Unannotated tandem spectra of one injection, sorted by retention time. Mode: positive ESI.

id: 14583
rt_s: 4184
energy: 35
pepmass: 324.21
m/e|RelativeIntensity
268.2618|1.00
$$$$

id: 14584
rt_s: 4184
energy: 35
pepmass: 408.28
m/e|RelativeIntensity
225.0609|0.07
242.2449|0.04
284.9507|0.07
312.8520|0.06
318.2610|0.08
322.2169|0.19
331.1876|0.14
337.2877|0.08
345.9030|0.09
348.0589|0.16
355.1504|0.05
359.1298|0.05
362.2700|0.35
372.1727|0.06
373.2690|0.12
380.3125|0.40
390.2445|1.00
391.2828|0.10
$$$$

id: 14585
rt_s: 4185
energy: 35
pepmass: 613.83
m/e|RelativeIntensity
351.3339|0.20
356.0775|1.00
368.1651|0.63
429.3658|0.41
433.1255|0.42
463.4987|0.51
528.3790|0.16
577.5758|0.42
596.0378|0.47
$$$$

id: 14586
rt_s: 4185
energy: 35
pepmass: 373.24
m/e|RelativeIntensity
164.0747|0.11
171.0204|0.07
175.0036|0.06
192.2479|0.06
195.2010|0.07
211.0061|0.31
250.8622|0.06
279.3397|0.16
283.1259|0.37
292.1302|0.06
295.2816|0.06
309.2375|0.05
313.1541|0.06
337.3234|0.05
341.7056|0.05
342.3274|0.06
352.3804|0.13
355.3056|1.00
$$$$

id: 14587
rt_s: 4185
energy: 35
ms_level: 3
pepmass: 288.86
m/e|RelativeIntensity
202.8877|0.31
219.1305|0.21
233.4193|0.16
252.8770|0.43
270.8475|1.00
$$$$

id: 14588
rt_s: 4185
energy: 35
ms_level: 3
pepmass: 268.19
m/e|RelativeIntensity
212.0878|1.00
$$$$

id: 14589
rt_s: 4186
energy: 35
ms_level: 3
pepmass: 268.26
m/e|RelativeIntensity
212.0597|1.00
252.2353|0.05
$$$$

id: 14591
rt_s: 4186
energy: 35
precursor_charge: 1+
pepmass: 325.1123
m/e|RelativeIntensity
144.8930|0.06
162.8907|0.09
213.1631|0.10
235.1498|0.04
247.1048|0.07
252.9880|0.05
258.3141|0.14
259.0402|0.12
268.1268|0.70
269.2806|0.77
271.0156|0.31
288.1711|0.21
288.9357|1.00
307.1945|0.46
$$$$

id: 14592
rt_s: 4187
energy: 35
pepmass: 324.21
m/e|RelativeIntensity
268.1577|1.00
$$$$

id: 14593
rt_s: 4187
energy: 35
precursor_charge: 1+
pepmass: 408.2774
m/e|RelativeIntensity
198.1286|0.17
212.2309|0.13
238.1261|0.19
256.0835|0.27
265.2373|0.07
271.2494|0.07
274.1049|0.14
309.1248|0.08
310.3463|0.11
316.2044|0.15
324.1276|0.10
328.0916|0.41
337.2509|0.32
357.0403|0.08
362.4230|0.07
363.2857|0.40
390.1704|1.00
391.2304|0.07
$$$$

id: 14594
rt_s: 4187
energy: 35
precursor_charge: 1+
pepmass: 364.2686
m/e|RelativeIntensity
159.1785|0.17
166.8427|0.14
185.0138|0.12
202.9403|0.31
262.0028|0.22
272.0944|0.12
274.2302|0.85
275.1226|0.55
286.2446|0.13
295.2829|0.09
305.1312|0.09
314.8790|0.21
329.3231|0.19
332.9131|0.28
336.3706|0.16
345.9839|1.00
347.0447|0.46
354.9267|0.47
$$$$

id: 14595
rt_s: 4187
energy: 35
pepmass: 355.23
m/e|RelativeIntensity
145.0223|0.08
211.1221|0.07
217.0748|0.04
263.3287|0.05
314.0256|0.13
337.2662|1.00
338.3738|0.12
$$$$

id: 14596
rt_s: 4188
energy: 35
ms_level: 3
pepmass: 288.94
m/e|RelativeIntensity
123.1691|0.16
162.8591|0.45
164.8825|1.00
229.1342|0.22
253.3013|0.13
270.7316|0.18
$$$$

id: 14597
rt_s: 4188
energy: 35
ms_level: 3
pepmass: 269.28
m/e|RelativeIntensity
212.1396|0.15
213.2165|1.00
$$$$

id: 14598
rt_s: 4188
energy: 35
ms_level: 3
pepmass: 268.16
m/e|RelativeIntensity
212.0454|1.00
252.2076|0.13
$$$$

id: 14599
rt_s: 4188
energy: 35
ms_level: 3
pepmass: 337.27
m/e|RelativeIntensity
117.0108|0.05
146.7220|0.05
161.1890|0.04
172.9999|0.11
187.0337|0.11
195.1203|0.19
203.0138|0.07
207.2869|0.07
241.1738|0.06
261.0231|0.15
261.6745|0.05
265.2952|0.10
267.3714|0.08
294.9503|0.15
310.0557|0.05
319.2291|1.00
322.2091|0.08
$$$$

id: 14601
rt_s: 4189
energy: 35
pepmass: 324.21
m/e|RelativeIntensity
268.1517|1.00
$$$$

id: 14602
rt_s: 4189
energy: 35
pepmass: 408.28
m/e|RelativeIntensity
149.1030|0.08
238.0542|0.09
242.0576|0.41
243.1200|0.09
282.2559|0.21
306.0929|0.09
319.7416|0.08
328.3802|0.07
336.3195|0.10
341.2744|0.09
345.0161|0.13
364.2295|0.08
372.2826|0.21
380.2450|0.31
388.9052|0.08
390.2153|1.00
391.2560|0.30
393.1509|0.07
$$$$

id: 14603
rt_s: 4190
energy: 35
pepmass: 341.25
m/e|RelativeIntensity
109.0718|0.04
217.0834|0.07
245.1526|0.06
263.2527|0.06
297.1185|0.12
323.1986|1.00
$$$$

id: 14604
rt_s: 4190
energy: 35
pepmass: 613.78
m/e|RelativeIntensity
441.2444|0.22
468.3560|0.21
479.2856|0.26
509.9493|0.62
548.9835|0.29
572.2503|0.26
575.2047|0.21
585.5234|0.13
596.0528|1.00
596.7706|0.81
$$$$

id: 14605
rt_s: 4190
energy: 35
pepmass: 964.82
m/e|RelativeIntensity
724.6533|0.10
871.3943|0.13
932.4628|0.37
953.8286|1.00
$$$$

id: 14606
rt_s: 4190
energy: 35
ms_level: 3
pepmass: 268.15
m/e|RelativeIntensity
212.0737|1.00
252.1137|0.09
$$$$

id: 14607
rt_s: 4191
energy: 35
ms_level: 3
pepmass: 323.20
m/e|RelativeIntensity
94.9309|0.14
107.1654|0.16
147.1092|0.17
154.8895|0.14
157.2555|0.17
165.0359|0.13
177.1491|0.12
181.1477|0.17
183.1526|0.49
197.0255|0.12
205.1088|0.22
213.1293|0.26
241.3149|0.13
247.3199|0.61
254.1370|0.12
287.2883|0.31
295.3019|0.29
305.3532|1.00
$$$$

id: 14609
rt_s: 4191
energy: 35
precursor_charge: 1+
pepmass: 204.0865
m/e|RelativeIntensity
95.9075|0.16
114.0345|0.61
125.9610|0.18
126.8672|0.05
138.0115|0.32
143.9420|0.08
149.9425|0.07
155.9953|0.23
167.9703|1.00
186.0217|0.33
$$$$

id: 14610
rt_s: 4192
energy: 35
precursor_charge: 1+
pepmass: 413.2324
m/e|RelativeIntensity
213.1521|0.09
215.0401|0.06
234.9351|0.12
240.0204|0.15
255.2097|0.09
257.0647|0.14
268.0036|0.11
269.1458|0.15
283.2428|0.06
285.0378|0.15
296.1251|0.06
298.8575|0.08
311.2652|0.09
319.3820|0.10
327.2638|0.21
353.3023|0.13
377.0303|0.06
395.2870|1.00
$$$$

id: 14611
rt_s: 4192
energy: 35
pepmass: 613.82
m/e|RelativeIntensity
227.1609|0.24
337.3392|0.16
382.1967|0.30
393.0209|0.18
408.4062|0.17
420.3323|0.19
437.2961|0.40
443.8771|0.53
452.2645|0.22
492.7593|0.24
500.5477|0.20
536.3414|0.16
568.4025|0.38
577.2308|0.25
590.7224|0.32
595.0425|1.00
596.2017|0.17
604.7032|0.60
$$$$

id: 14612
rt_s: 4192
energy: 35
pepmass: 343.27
m/e|RelativeIntensity
325.2802|1.00
$$$$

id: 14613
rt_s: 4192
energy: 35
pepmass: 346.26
m/e|RelativeIntensity
112.9637|0.08
134.9834|0.13
153.1561|0.09
167.0269|0.39
173.1126|0.13
209.1437|0.26
239.2405|0.14
240.9699|0.21
243.2773|0.08
247.2835|0.09
254.9229|0.09
275.1432|0.28
293.1569|0.26
297.3065|0.13
301.2427|0.42
310.3573|0.11
328.2257|1.00
329.1184|0.36
$$$$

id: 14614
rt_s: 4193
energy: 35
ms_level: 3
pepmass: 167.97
m/e|RelativeIntensity
109.9432|1.00
122.1381|0.10
126.0184|0.95
126.9433|0.18
138.0365|0.39
150.0286|0.79
$$$$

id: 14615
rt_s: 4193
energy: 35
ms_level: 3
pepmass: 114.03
m/e|RelativeIntensity
71.9756|0.04
96.0049|1.00
$$$$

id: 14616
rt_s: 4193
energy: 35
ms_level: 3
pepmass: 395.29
m/e|RelativeIntensity
168.9889|0.21
210.1949|0.20
213.0544|0.05
301.3980|0.06
331.4658|0.13
366.9418|0.08
376.7881|0.05
377.3962|1.00
$$$$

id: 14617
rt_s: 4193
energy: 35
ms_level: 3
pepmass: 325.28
m/e|RelativeIntensity
123.0517|0.31
150.9522|0.17
170.9203|0.10
195.8608|0.29
208.9261|0.12
215.1765|0.27
221.1530|0.65
225.3419|0.44
247.1391|0.40
249.3451|0.82
307.3103|1.00
309.4250|0.50
$$$$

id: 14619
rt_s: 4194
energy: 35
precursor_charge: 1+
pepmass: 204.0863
m/e|RelativeIntensity
95.9438|0.09
97.0134|0.05
114.0029|0.84
125.9584|0.21
137.9404|0.27
143.9227|0.14
149.9271|0.09
156.0097|0.13
162.0174|0.07
167.9616|1.00
186.0030|0.38
$$$$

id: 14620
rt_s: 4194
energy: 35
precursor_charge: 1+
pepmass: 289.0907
m/e|RelativeIntensity
96.9550|0.08
126.9460|0.33
171.1458|0.10
188.8816|0.11
211.0005|0.06
235.0322|0.12
243.0326|0.09
252.1752|0.05
253.0917|0.61
271.0139|1.00
280.8402|0.10
$$$$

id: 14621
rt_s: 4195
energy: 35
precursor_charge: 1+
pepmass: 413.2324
m/e|RelativeIntensity
213.2573|0.12
241.2952|0.10
255.1295|0.13
257.0968|0.11
268.0101|0.14
269.2448|0.17
285.3184|0.12
290.7645|0.13
299.1712|0.28
311.2303|0.10
313.3344|0.18
319.0230|0.10
325.2845|0.15
327.2121|0.20
341.3941|0.11
375.1233|0.12
393.3501|0.15
395.3015|1.00
$$$$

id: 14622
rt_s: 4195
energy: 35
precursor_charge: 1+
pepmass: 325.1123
m/e|RelativeIntensity
145.9507|0.06
162.9829|0.10
171.9560|0.09
199.2105|0.07
200.0262|0.05
214.8809|0.07
216.9603|0.08
228.2865|0.08
241.9050|0.06
245.0853|0.07
259.7558|0.14
269.2628|1.00
270.0929|0.42
272.1197|0.35
280.3016|0.25
288.2211|0.11
289.9334|0.77
307.9770|0.69
$$$$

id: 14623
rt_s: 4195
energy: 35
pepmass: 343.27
m/e|RelativeIntensity
109.0704|0.05
289.9529|0.06
325.3098|1.00
$$$$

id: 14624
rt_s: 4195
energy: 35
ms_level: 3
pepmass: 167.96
m/e|RelativeIntensity
80.9359|0.05
109.9868|1.00
122.0257|0.18
126.1183|0.70
126.8953|0.06
137.9971|0.44
150.0257|0.94
$$$$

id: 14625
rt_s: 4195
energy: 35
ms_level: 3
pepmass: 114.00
m/e|RelativeIntensity
95.9081|1.00
$$$$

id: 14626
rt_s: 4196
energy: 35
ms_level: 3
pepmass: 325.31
m/e|RelativeIntensity
135.1718|0.09
139.0204|0.11
141.0062|0.10
166.9017|0.08
169.0661|0.07
172.9141|0.12
179.2368|0.10
182.9292|0.12
195.0995|0.09
215.0688|0.11
229.4342|0.19
231.4897|0.11
247.2063|0.59
269.1454|0.06
277.1825|0.06
283.2596|0.17
304.9388|0.13
307.1879|1.00
$$$$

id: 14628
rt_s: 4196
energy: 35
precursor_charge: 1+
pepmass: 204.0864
m/e|RelativeIntensity
95.8918|0.18
113.9621|0.71
125.9718|0.21
137.9242|0.30
144.0261|0.14
150.0161|0.08
156.0210|0.22
167.9304|1.00
185.9992|0.35
$$$$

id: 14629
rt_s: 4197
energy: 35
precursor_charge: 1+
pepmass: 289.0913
m/e|RelativeIntensity
117.0260|0.05
126.9346|0.73
157.0212|0.17
174.9142|0.11
183.1147|0.14
188.9421|0.05
199.2386|0.14
211.0345|0.04
228.9026|0.06
252.9669|0.49
261.2819|0.08
271.1054|1.00
$$$$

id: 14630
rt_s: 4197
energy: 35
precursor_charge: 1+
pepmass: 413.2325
m/e|RelativeIntensity
167.0569|0.07
226.0863|0.07
241.2036|0.21
261.9613|0.06
268.9683|0.06
283.2539|0.09
295.9028|0.08
297.1687|0.12
301.1556|0.05
311.1449|0.13
319.2161|0.05
325.2761|0.38
327.2083|0.21
339.2932|0.14
353.4339|0.06
367.2249|0.13
377.3385|0.07
395.2509|1.00
$$$$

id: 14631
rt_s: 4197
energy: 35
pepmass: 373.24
m/e|RelativeIntensity
123.0351|0.07
160.9706|0.09
182.8437|0.07
203.2213|0.06
211.0703|0.14
223.9071|0.19
225.1470|0.15
255.0331|0.05
261.0658|0.07
263.0185|0.11
281.0317|0.08
283.2680|0.72
285.0431|0.06
313.0883|0.05
327.2278|0.09
337.2583|0.21
341.2768|0.05
355.3144|1.00
$$$$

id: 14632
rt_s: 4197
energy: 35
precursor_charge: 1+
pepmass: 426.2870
m/e|RelativeIntensity
196.9494|0.20
198.9143|0.13
211.0063|0.16
212.8196|0.17
234.0754|0.23
255.0552|0.43
270.1175|0.15
280.9196|0.18
339.3522|0.24
362.9576|0.14
377.1709|0.27
380.9627|0.29
390.4720|0.21
395.0523|0.16
397.2867|0.16
408.3355|0.70
409.2094|1.00
416.9853|0.62
$$$$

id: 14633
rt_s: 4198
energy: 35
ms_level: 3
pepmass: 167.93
m/e|RelativeIntensity
98.4526|0.10
109.9344|0.81
121.9781|0.14
125.9654|0.91
126.9380|0.45
138.0193|0.28
139.9834|0.05
149.9558|1.00
$$$$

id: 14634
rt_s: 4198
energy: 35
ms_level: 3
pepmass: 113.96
m/e|RelativeIntensity
95.8875|1.00
$$$$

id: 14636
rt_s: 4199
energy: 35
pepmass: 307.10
m/e|RelativeIntensity
126.9304|0.04
144.9927|0.38
162.8901|0.05
237.0366|0.04
261.0570|0.17
270.9597|0.15
289.1550|1.00
$$$$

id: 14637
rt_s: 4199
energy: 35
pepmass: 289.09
m/e|RelativeIntensity
107.0134|0.07
126.9121|1.00
145.0240|0.05
193.0707|0.07
195.1787|0.04
200.1034|0.12
211.1419|0.25
213.2713|0.05
222.9032|0.15
235.1572|0.33
243.0984|0.17
252.9852|0.28
271.1712|0.79
280.2264|0.24
280.8395|0.07
$$$$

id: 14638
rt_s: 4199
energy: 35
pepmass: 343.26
m/e|RelativeIntensity
307.3667|0.05
325.1993|1.00
326.1626|0.04
$$$$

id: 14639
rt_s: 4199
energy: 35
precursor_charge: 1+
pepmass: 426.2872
m/e|RelativeIntensity
148.8796|0.22
179.8890|0.16
187.1976|0.23
188.9261|0.40
211.0621|0.17
253.0707|0.17
277.2802|0.28
293.2875|0.94
297.3107|0.35
306.1407|0.27
327.3862|0.32
337.1082|0.41
349.2144|0.29
364.2431|0.24
402.9745|0.50
408.1434|1.00
408.8019|0.42
416.9280|0.40
$$$$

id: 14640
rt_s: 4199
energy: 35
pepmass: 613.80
m/e|RelativeIntensity
303.2203|0.45
334.2361|0.26
434.0605|0.48
443.4706|0.14
470.3666|0.17
493.0679|0.14
524.1874|0.33
537.5396|0.16
538.7877|0.17
551.5125|0.31
565.4448|0.14
569.3517|0.06
576.0665|0.31
577.2038|0.86
595.2612|1.00
596.0286|0.13
$$$$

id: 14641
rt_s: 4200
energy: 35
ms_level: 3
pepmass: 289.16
m/e|RelativeIntensity
95.2030|0.22
109.0656|0.20
122.7919|0.12
183.2040|0.14
228.8983|0.18
243.1650|0.32
252.6650|0.44
261.0378|0.34
270.8793|1.00
$$$$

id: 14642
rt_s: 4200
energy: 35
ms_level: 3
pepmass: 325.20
m/e|RelativeIntensity
117.1419|0.06
145.1040|0.08
151.2336|0.18
169.0013|0.07
196.9860|0.09
200.9809|0.05
217.0509|0.13
219.3516|0.06
247.3285|0.64
251.4421|0.08
297.3210|0.24
307.2796|1.00
$$$$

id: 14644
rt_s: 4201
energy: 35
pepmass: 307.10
m/e|RelativeIntensity
126.9938|0.08
145.0370|0.47
163.1627|0.08
181.1713|0.05
199.1273|0.05
217.2284|0.06
224.7560|0.06
229.1086|0.05
242.9634|0.05
249.1127|0.05
253.0603|0.07
261.0131|0.10
271.0781|0.35
285.1812|0.06
289.1266|1.00
$$$$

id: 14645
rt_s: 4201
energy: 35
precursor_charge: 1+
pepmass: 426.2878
m/e|RelativeIntensity
146.9351|0.18
213.1004|0.08
257.1347|0.59
297.1432|0.12
316.2334|0.25
333.0580|0.09
362.2506|0.81
363.3011|0.30
380.3713|0.15
390.2195|0.25
390.9302|0.09
394.4066|0.08
399.0570|0.19
407.7198|1.00
408.3305|0.28
$$$$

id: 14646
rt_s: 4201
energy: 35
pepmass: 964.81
m/e|RelativeIntensity
518.4999|0.40
597.2811|0.11
656.0093|1.00
824.2371|0.41
917.0211|0.09
$$$$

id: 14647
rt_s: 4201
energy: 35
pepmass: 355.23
m/e|RelativeIntensity
155.0882|0.04
167.0121|0.05
217.1123|0.06
285.3510|0.04
314.1801|0.11
337.3131|1.00
$$$$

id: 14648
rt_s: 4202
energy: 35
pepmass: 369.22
m/e|RelativeIntensity
125.0790|0.16
153.8669|0.06
192.9527|0.07
195.2343|0.06
197.0081|0.05
215.1324|0.04
238.9106|0.10
255.0460|0.04
263.0971|0.08
276.9941|0.12
280.9763|0.11
285.0792|0.09
295.3464|0.05
309.2767|0.25
320.9140|0.04
323.0596|0.19
351.2650|1.00
$$$$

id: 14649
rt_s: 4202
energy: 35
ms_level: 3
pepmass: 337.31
m/e|RelativeIntensity
168.9807|0.09
177.0876|0.07
217.0166|0.05
229.3025|0.12
231.2775|0.09
237.2749|0.04
261.4649|0.10
265.3433|0.09
279.2632|0.15
291.3602|0.05
295.2739|0.15
301.2180|0.26
319.1599|1.00
$$$$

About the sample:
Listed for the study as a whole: food metagenome, blank sample
Instrument: LTQ-FT (Thermo Fisher Scientific)
Sample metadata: organism: food metagenome; food: Honey
Study: Untargeted metabolome analysis of foods using LC-MS (1)
